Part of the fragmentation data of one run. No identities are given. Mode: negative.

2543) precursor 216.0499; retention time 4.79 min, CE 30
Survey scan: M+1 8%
m/e;intensity
59.995;3
216.050;100

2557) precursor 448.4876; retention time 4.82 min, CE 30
m/e;intensity
74.023;100
112.073;3
386.304;4
404.317;4

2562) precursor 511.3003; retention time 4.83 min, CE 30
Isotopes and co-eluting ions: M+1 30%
m/e;intensity
61.987;100
448.306;12

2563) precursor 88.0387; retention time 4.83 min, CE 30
m/e;intensity
54.298;8
54.345;10
54.834;8
77.317;8
88.039;100

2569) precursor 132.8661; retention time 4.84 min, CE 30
m/e;intensity
67.635;3
67.909;2
79.905;2
132.866;100

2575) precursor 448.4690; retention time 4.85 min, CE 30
m/e;intensity
74.023;100
112.073;2
386.304;5
404.316;3

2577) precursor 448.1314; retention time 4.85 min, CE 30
m/e;intensity
74.023;100
112.073;3
386.305;6
404.316;2

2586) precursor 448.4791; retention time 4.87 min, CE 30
m/e;intensity
74.023;100
112.073;3
386.305;6

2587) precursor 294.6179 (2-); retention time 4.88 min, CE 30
m/e;intensity
60.477;1
79.956;28
101.967;2
110.348;2
123.920;2
149.059;3
176.031;2
183.457;1
229.016;15
294.618;100
327.528;2
360.220;34
360.266;2
361.226;2
505.512;2
584.360;2

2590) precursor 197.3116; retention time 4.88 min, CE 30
m/e;intensity
55.035;88
90.923;100

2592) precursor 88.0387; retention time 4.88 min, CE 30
m/e;intensity
70.015;10
81.848;10
88.039;100

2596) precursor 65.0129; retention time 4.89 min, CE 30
m/e;intensity
55.051;1
62.333;1
65.013;100

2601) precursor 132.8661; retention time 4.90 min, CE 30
m/e;intensity
57.027;2
75.056;2
91.863;2
132.866;100

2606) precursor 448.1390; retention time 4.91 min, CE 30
m/e;intensity
74.023;100
112.073;2
386.305;4
404.316;4

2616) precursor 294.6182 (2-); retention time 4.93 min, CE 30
m/e;intensity
58.498;1
58.656;1
70.338;2
79.956;26
146.414;2
149.059;7
149.513;2
156.779;1
205.680;2
229.016;17
294.618;100
301.422;2
317.066;2
321.174;2
360.220;37
381.509;2
443.602;2
459.688;2
464.822;2

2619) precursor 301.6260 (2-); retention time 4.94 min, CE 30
m/e;intensity
51.409;2
52.043;2
57.700;2
63.057;2
74.226;2
79.956;52
87.915;2
102.744;2
145.702;2
243.032;4
301.626;100
360.220;46
393.286;2

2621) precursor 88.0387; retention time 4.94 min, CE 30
m/e;intensity
72.876;21
73.927;19
84.047;19
88.039;100

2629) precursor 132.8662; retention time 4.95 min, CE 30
m/e;intensity
52.989;2
91.348;2
132.866;100

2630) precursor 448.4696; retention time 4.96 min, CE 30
m/e;intensity
74.023;100
112.073;3
402.300;3
404.315;7

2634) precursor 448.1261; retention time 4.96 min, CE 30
m/e;intensity
74.023;100
112.073;3
197.166;3
402.300;5
404.316;9

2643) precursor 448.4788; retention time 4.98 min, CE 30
m/e;intensity
74.023;100
112.073;3
402.301;3
404.315;8

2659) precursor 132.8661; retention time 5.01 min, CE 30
m/e;intensity
71.841;1
115.898;1
132.866;100

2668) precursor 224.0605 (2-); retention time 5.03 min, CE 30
m/e;intensity
58.471;2
74.920;2
78.886;2
92.838;3
94.716;2
96.958;51
108.826;2
224.060;100
248.520;2
302.540;2
344.873;2
351.162;27
352.165;4
368.465;2
381.642;2

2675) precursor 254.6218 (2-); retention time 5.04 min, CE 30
m/e;intensity
56.439;2
74.023;100
88.039;4
96.958;51
140.070;3
155.094;2
197.305;7
197.326;6
254.622;77
311.132;2
339.264;2
435.219;41
436.222;8
458.642;2

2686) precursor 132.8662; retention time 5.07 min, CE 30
m/e;intensity
132.866;100

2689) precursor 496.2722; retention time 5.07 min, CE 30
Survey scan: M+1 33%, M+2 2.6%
m/e;intensity
55.141;3
124.064;1
496.272;100

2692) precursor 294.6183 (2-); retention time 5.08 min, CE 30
m/e;intensity
79.956;24
127.050;1
149.059;6
165.054;1
167.044;1
199.849;2
229.016;15
256.363;1
289.738;1
294.618;100
360.220;38
360.272;1
361.222;1

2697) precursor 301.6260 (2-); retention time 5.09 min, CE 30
m/e;intensity
79.956;45
80.963;1
87.465;2
99.221;1
107.124;1
154.314;2
163.075;1
193.411;1
243.030;2
301.626;100
360.220;36
361.222;2
473.229;1
517.433;2
602.614;2

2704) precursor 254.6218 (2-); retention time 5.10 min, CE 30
m/e;intensity
74.023;100
96.958;46
197.323;8
254.622;81
393.212;2
435.219;43
436.221;7

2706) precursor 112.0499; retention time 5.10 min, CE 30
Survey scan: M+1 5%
m/e;intensity
92.011;1
112.050;100

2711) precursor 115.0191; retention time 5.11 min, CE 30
m/e;intensity
70.422;14
115.019;100

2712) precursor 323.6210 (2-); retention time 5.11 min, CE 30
m/e;intensity
96.958;12
293.610;100
293.648;3
294.112;15
294.144;2
323.621;19
490.263;2

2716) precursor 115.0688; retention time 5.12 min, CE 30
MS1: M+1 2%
m/e;intensity
59.035;2
115.069;100

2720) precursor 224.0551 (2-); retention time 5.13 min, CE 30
m/e;intensity
82.853;4
89.543;3
90.784;3
94.028;5
96.959;26
100.002;47
108.044;100
115.002;17
123.044;21
126.005;4
133.515;3
143.250;4
160.848;4
165.042;4
180.066;28
181.126;3
183.550;3
198.552;7
304.201;4
349.712;3
351.162;8

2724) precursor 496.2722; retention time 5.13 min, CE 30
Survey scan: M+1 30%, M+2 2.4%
m/e;intensity
124.064;1
124.076;1
496.272;100

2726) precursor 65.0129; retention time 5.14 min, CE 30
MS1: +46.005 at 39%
m/e;intensity
62.133;1
65.013;100

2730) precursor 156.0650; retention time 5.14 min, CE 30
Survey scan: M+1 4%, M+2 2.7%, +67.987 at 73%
m/e;intensity
68.884;3
75.015;3
92.049;4
99.925;6
156.065;100

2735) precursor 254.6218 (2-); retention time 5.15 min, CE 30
m/e;intensity
74.023;100
96.958;44
254.622;87
311.131;2
393.210;3
412.284;2
435.219;46
436.224;8

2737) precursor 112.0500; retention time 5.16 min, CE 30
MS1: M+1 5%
m/e;intensity
69.008;1
112.050;100

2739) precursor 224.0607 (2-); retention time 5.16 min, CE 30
m/e;intensity
57.626;1
62.892;2
96.958;46
100.002;10
108.044;32
123.044;3
127.550;2
180.065;3
205.396;1
224.060;100
262.498;2
351.162;27
352.166;3

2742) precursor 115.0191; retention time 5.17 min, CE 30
m/e;intensity
88.058;11
115.019;100

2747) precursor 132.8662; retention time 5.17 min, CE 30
m/e;intensity
66.472;2
110.973;2
125.978;2
132.866;100

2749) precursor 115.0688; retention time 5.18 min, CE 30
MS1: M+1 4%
m/e;intensity
53.445;2
56.349;2
115.069;100

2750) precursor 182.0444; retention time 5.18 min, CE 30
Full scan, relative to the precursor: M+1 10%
m/e;intensity
66.033;100
108.044;4
115.002;3
138.054;55
182.043;17

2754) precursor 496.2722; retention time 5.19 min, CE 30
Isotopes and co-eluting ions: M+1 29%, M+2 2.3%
m/e;intensity
55.141;3
124.065;1
201.862;1
496.272;100

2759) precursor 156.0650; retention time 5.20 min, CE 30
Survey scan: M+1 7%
m/e;intensity
77.920;1
99.924;1
109.934;1
138.869;1
156.065;100

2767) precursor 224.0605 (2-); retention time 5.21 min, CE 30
m/e;intensity
96.958;70
108.044;2
224.060;100
351.162;21
352.166;3

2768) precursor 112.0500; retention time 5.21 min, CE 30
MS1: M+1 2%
m/e;intensity
51.202;4
59.981;4
97.360;4
101.824;4
112.050;100

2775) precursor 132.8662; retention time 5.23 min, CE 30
m/e;intensity
132.866;100

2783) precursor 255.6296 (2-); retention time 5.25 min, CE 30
m/e;intensity
58.470;3
62.431;3
67.105;3
71.047;2
74.023;90
85.172;3
86.006;2
96.959;14
122.056;3
160.585;3
196.811;3
219.844;11
255.630;100
437.234;56
438.242;4

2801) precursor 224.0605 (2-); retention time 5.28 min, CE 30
m/e;intensity
92.968;2
96.958;80
224.060;100
351.163;22
352.164;3

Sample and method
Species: Homo sapiens
Acquired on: Thermo Q Exactive Plus Orbitrap
This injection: time: time point 13; material: jejunum lumen supernatant; method: HILIC, negative mode; factor: Time point 13
Title: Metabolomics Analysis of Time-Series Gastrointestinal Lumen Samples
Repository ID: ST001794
